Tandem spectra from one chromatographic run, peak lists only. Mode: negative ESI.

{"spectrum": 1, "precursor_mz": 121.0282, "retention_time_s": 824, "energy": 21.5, "mz_values": [94.0284, 112.9952, 121.0282], "intensity_values": [70, 24, 999]}

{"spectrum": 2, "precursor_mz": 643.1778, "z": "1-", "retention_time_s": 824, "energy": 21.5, "mz_values": [76.0270, 86.9882, 100.9319, 115.9194, 158.9745, 202.8425, 597.4068, 620.4673], "intensity_values": [44, 37, 244, 560, 999, 49, 122, 44]}

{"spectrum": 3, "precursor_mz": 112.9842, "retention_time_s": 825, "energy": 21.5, "mz_values": [68.9942, 112.9842], "intensity_values": [999, 104]}

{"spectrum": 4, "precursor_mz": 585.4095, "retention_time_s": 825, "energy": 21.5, "mz_values": [65.0496, 147.0552, 163.0324, 261.2227, 287.1232, 557.4159], "intensity_values": [849, 129, 999, 104, 99, 451]}

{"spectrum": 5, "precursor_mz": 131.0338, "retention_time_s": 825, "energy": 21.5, "mz_values": [85.0643, 87.0437, 98.9386, 99.9242, 113.0231, 113.9248, 131.0340], "intensity_values": [167, 479, 49, 336, 75, 999, 210]}

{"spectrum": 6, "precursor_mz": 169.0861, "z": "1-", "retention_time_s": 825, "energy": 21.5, "mz_values": [71.0487, 74.0372, 97.0642, 125.0598, 125.0959, 169.0861], "intensity_values": [92, 36, 95, 113, 999, 599]}

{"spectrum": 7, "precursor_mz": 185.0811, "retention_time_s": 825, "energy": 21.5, "mz_values": [50.0429, 59.0123, 123.0802, 125.0957, 140.8988, 141.0908, 156.8938, 185.0812], "intensity_values": [47, 91, 107, 306, 633, 877, 999, 457]}

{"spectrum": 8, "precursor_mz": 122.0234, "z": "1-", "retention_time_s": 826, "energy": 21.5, "mz_values": [70.4261, 70.4301, 71.4845, 83.4880, 84.5976, 94.0284, 122.0235], "intensity_values": [96, 252, 45, 44, 48, 363, 999]}

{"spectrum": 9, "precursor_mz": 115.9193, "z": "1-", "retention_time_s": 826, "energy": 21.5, "mz_values": [99.9244, 100.9247, 115.9194], "intensity_values": [125, 5, 999]}

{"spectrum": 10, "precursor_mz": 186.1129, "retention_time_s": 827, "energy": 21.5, "mz_values": [125.0959, 126.0991, 132.1458, 142.8968, 158.8922, 186.1127], "intensity_values": [618, 35, 22, 105, 159, 999]}

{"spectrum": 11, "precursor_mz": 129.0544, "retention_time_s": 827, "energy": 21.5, "mz_values": [84.9373, 85.0280, 87.9057, 99.9242, 101.0230, 107.1292, 129.0548], "intensity_values": [231, 999, 187, 400, 318, 193, 488]}

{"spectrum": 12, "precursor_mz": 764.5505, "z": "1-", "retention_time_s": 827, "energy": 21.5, "mz_values": [241.2170, 255.2328, 277.2173, 279.2332, 307.2649, 480.3087, 504.3098, 704.5236], "intensity_values": [727, 269, 305, 33, 115, 55, 29, 999]}

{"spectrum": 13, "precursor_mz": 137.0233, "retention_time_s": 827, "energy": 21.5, "mz_values": [65.9585, 79.0225, 93.0331, 137.0232], "intensity_values": [84, 86, 999, 857]}

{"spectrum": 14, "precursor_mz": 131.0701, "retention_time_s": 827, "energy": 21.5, "mz_values": [50.0511, 85.0645, 87.0437, 99.9244, 113.0231, 113.9248, 131.0702], "intensity_values": [78, 383, 866, 401, 93, 999, 599]}

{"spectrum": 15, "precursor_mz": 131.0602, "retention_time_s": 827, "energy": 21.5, "mz_values": [85.0643, 87.0436, 99.9242, 113.9249, 131.0605], "intensity_values": [96, 369, 117, 427, 999]}

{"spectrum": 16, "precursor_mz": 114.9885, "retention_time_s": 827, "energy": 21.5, "mz_values": [68.9942, 71.0125, 71.0487, 80.1029, 97.9299, 98.0235, 99.9243, 114.9882], "intensity_values": [316, 28, 44, 32, 132, 36, 999, 57]}

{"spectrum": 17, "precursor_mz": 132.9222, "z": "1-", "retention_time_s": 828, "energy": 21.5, "mz_values": [100.9320, 115.9194, 116.9199, 132.9222], "intensity_values": [52, 999, 50, 204]}

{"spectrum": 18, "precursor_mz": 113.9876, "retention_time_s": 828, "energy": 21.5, "mz_values": [57.0331, 59.0487, 68.9942, 69.9976, 70.0283, 71.0312, 97.9298, 113.9879], "intensity_values": [37, 36, 999, 908, 40, 141, 121, 133]}

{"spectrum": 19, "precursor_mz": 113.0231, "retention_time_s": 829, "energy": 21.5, "mz_values": [68.9942], "intensity_values": [999]}

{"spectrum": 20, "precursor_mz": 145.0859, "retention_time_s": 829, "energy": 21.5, "mz_values": [81.0326, 83.0486, 99.0801, 99.9244, 100.9321, 101.0593, 101.9324, 115.9193, 116.9122, 116.9195, 116.9274, 145.0859], "intensity_values": [22, 153, 91, 51, 357, 160, 52, 999, 24, 114, 54, 121]}

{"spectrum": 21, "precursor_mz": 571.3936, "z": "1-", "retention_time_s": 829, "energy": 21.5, "mz_values": [69.9118, 69.9160, 130.9591, 133.8654, 147.0555, 162.0246, 163.0325, 238.0948, 245.0748, 253.0378, 467.4604, 543.4011, 553.3824, 571.3936], "intensity_values": [138, 24, 13, 16, 37, 68, 553, 17, 258, 14, 16, 94, 84, 999]}

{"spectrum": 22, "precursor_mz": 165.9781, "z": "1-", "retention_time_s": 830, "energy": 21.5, "mz_values": [57.9743, 134.0057, 165.9781], "intensity_values": [6, 11, 999]}

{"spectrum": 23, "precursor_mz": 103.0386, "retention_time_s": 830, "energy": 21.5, "mz_values": [57.0331, 59.0486, 89.0261, 103.0384], "intensity_values": [999, 216, 86, 329]}

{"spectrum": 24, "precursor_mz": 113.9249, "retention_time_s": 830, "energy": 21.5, "mz_values": [59.0489, 68.0128, 68.9572, 68.9943, 69.9976, 113.9249], "intensity_values": [45, 41, 36, 999, 811, 578]}

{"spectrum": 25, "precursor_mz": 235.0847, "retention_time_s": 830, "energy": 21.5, "mz_values": [69.0824, 90.9320, 94.9152, 102.9325, 111.1198, 115.0516, 128.9846, 145.0156, 146.9589], "intensity_values": [270, 484, 304, 310, 258, 290, 276, 999, 523]}

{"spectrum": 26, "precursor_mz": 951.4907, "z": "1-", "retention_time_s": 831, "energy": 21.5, "mz_values": [80.9681, 90.9320, 91.9302, 102.9319, 103.9297, 146.9223, 147.9198, 148.9380, 149.9358, 182.9247, 192.9283, 193.9260, 418.7422, 851.3830], "intensity_values": [31, 97, 137, 45, 46, 458, 314, 46, 999, 41, 301, 909, 41, 43]}

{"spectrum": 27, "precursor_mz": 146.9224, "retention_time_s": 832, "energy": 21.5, "mz_values": [90.9319, 91.9298, 102.9315], "intensity_values": [999, 408, 217]}

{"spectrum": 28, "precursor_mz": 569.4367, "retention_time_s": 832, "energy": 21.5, "mz_values": [63.2722, 68.4161, 69.3153, 71.4549, 97.2652, 140.9646, 462.0292, 569.4360], "intensity_values": [64, 21, 396, 23, 32, 21, 27, 999]}

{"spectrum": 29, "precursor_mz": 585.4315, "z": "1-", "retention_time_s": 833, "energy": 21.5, "mz_values": [65.0458, 65.0495, 79.0194, 140.8827, 163.0322, 261.2228, 268.8056, 335.9247, 393.6693, 444.7881, 454.8120, 455.9511, 473.5748, 585.4314], "intensity_values": [11, 55, 5, 6, 9, 11, 5, 6, 6, 5, 6, 6, 6, 999]}

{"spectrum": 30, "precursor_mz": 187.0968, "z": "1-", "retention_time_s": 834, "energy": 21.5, "mz_values": [59.0123, 99.9241, 125.0959, 126.0992, 142.8970, 143.0699, 143.1063, 143.8978, 158.8924, 159.8928, 169.0863, 187.0968], "intensity_values": [16, 12, 486, 39, 11, 15, 14, 16, 28, 31, 31, 999]}

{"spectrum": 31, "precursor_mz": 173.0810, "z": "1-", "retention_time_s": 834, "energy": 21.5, "mz_values": [59.0122, 111.0802, 112.0837, 113.1082, 116.9269, 129.0540, 129.0907, 173.0810], "intensity_values": [46, 486, 25, 18, 20, 30, 42, 999]}

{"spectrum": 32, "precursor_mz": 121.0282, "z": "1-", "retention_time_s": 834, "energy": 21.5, "mz_values": [57.5037, 69.4585, 69.6339, 89.4550, 94.0283, 97.2689, 101.1684, 106.6899, 121.0282], "intensity_values": [33, 32, 421, 36, 51, 47, 37, 34, 999]}

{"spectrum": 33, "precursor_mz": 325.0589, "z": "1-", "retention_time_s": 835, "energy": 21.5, "mz_values": [50.9621, 79.0694, 127.0424, 149.0292, 162.0247, 163.0327, 325.0586], "intensity_values": [33, 31, 36, 38, 279, 127, 999]}

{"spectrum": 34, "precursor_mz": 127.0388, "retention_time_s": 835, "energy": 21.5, "mz_values": [55.0391, 65.0497, 83.0488, 127.0388], "intensity_values": [287, 301, 999, 313]}

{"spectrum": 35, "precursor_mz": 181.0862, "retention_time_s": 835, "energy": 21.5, "mz_values": [105.0699, 136.9823, 137.0595, 139.0754, 150.0012, 181.0862], "intensity_values": [140, 569, 279, 214, 298, 999]}

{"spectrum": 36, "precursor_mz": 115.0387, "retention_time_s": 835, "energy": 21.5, "mz_values": [51.9348, 68.9943, 71.0486, 98.0232, 99.9244, 115.0384], "intensity_values": [116, 663, 140, 275, 999, 238]}

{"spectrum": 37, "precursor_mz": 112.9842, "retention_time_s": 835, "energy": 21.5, "mz_values": [68.9942, 112.9842], "intensity_values": [999, 108]}

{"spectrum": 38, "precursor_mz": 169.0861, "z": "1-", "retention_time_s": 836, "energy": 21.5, "mz_values": [65.9980, 69.0104, 71.0487, 97.0643, 125.0594, 125.0958, 169.0856], "intensity_values": [49, 44, 90, 60, 102, 999, 406]}

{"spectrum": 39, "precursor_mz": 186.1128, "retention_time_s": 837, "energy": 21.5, "mz_values": [125.0958, 142.0940, 142.8973, 158.8918, 186.1127], "intensity_values": [534, 27, 25, 56, 999]}

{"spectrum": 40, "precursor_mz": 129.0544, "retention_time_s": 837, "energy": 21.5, "mz_values": [85.0280, 101.0232, 106.8561, 129.0542], "intensity_values": [999, 450, 219, 483]}

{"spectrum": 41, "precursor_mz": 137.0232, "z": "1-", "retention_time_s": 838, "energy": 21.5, "mz_values": [57.2128, 60.5954, 64.8686, 68.4060, 70.6040, 70.6083, 74.4024, 93.0331, 106.5678, 128.6177, 137.0233], "intensity_values": [85, 107, 108, 104, 404, 243, 99, 999, 110, 101, 987]}

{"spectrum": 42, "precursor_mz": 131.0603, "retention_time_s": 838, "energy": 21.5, "mz_values": [85.0644, 87.0437, 113.9247, 131.0601], "intensity_values": [147, 401, 140, 999]}

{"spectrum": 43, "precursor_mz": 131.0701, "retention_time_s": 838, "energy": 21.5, "mz_values": [69.0331, 85.0643, 87.0437, 113.0234, 113.9249, 131.0699], "intensity_values": [111, 278, 999, 144, 275, 595]}

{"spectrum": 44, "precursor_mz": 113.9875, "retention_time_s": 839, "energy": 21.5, "mz_values": [68.9942, 69.9976, 79.0567, 97.9297, 113.9878], "intensity_values": [999, 919, 61, 124, 127]}

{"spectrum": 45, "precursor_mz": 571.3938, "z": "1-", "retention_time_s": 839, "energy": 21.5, "mz_values": [147.0551, 162.0246, 163.0325, 245.0752, 273.0717, 543.3988, 553.3855, 571.3935], "intensity_values": [40, 66, 544, 274, 24, 106, 70, 999]}

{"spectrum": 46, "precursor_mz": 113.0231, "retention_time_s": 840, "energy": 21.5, "mz_values": [68.9942], "intensity_values": [999]}

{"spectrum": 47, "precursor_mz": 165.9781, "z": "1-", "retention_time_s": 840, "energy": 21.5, "mz_values": [71.1711, 134.0056, 165.9780], "intensity_values": [15, 11, 999]}

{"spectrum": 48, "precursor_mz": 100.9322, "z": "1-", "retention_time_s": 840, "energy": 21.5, "mz_values": [57.0331, 100.9321], "intensity_values": [21, 999]}

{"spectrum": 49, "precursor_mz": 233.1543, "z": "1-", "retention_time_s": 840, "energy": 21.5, "mz_values": [83.0486, 142.9001, 159.0648, 208.8664, 233.1541], "intensity_values": [11, 7, 17, 8, 999]}

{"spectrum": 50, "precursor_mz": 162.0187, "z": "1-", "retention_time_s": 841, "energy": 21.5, "mz_values": [97.0562, 162.0184], "intensity_values": [44, 999]}

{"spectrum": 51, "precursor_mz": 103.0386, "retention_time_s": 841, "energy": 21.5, "mz_values": [57.0331, 59.0486, 70.8923, 70.8965, 103.0385], "intensity_values": [999, 234, 411, 126, 380]}

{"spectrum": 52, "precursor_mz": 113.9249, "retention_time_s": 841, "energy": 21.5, "mz_values": [68.9942, 69.9976, 70.0282, 87.9564, 104.0962, 104.1038, 113.9248], "intensity_values": [999, 959, 63, 51, 58, 58, 746]}

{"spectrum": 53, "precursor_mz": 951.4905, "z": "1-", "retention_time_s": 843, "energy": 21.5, "mz_values": [90.9321, 91.9299, 102.9318, 103.9300, 146.9221, 147.9200, 149.9358, 163.0323, 192.9281, 193.9260, 224.8702, 311.6951], "intensity_values": [109, 117, 49, 40, 361, 271, 999, 38, 271, 773, 32, 37]}

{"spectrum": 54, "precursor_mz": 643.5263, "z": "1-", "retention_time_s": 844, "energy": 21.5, "mz_values": [68.9941, 112.9842, 335.9356, 403.3755, 441.8646, 532.2874, 545.0541, 576.6624, 618.3500], "intensity_values": [115, 999, 23, 23, 24, 24, 23, 21, 22]}

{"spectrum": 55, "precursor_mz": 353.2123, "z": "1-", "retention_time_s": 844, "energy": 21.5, "mz_values": [104.1446, 144.0655, 157.0244, 353.2122], "intensity_values": [31, 32, 40, 999]}

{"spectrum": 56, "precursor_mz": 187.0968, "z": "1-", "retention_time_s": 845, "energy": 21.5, "mz_values": [50.9202, 59.0123, 125.0959, 126.0993, 142.8971, 143.0701, 143.8979, 158.8931, 159.8931, 169.0861, 187.0969], "intensity_values": [10, 17, 465, 24, 19, 11, 18, 14, 28, 27, 999]}

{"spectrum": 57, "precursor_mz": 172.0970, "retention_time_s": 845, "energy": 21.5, "mz_values": [76.6195, 97.2679, 111.0801, 128.0787, 172.0968], "intensity_values": [69, 216, 999, 89, 976]}

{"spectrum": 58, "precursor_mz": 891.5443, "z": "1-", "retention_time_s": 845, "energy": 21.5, "mz_values": [68.9942, 112.9842, 147.0399, 148.8272, 163.0325, 214.9637], "intensity_values": [184, 999, 21, 26, 62, 24]}

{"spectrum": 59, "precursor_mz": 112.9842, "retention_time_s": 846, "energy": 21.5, "mz_values": [68.9942, 112.9842], "intensity_values": [999, 92]}

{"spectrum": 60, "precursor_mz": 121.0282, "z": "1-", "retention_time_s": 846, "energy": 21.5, "mz_values": [66.1126, 71.1289, 78.6826, 94.0283, 97.2660, 121.0282], "intensity_values": [27, 26, 24, 86, 76, 999]}

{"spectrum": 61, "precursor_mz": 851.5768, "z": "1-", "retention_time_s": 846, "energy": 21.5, "mz_values": [65.9762, 156.1644, 163.0324, 191.8266, 261.1852, 641.3258, 805.5712], "intensity_values": [29, 28, 999, 27, 29, 34, 127]}

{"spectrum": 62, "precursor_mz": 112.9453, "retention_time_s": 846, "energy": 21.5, "mz_values": [68.9942], "intensity_values": [999]}

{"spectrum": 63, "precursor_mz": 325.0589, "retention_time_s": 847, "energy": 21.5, "mz_values": [146.9673, 162.0248, 163.0323, 214.0664, 325.0588], "intensity_values": [33, 332, 183, 31, 999]}

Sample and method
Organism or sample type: Solanum lycopersicum
Instrument: Thermo Q Exactive Plus Orbitrap
Material: roots
Strain: Moneymaker
Treatment: control (no waterlogging)
Extract: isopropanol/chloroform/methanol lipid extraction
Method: C30 reversed phase, negative mode
Sample: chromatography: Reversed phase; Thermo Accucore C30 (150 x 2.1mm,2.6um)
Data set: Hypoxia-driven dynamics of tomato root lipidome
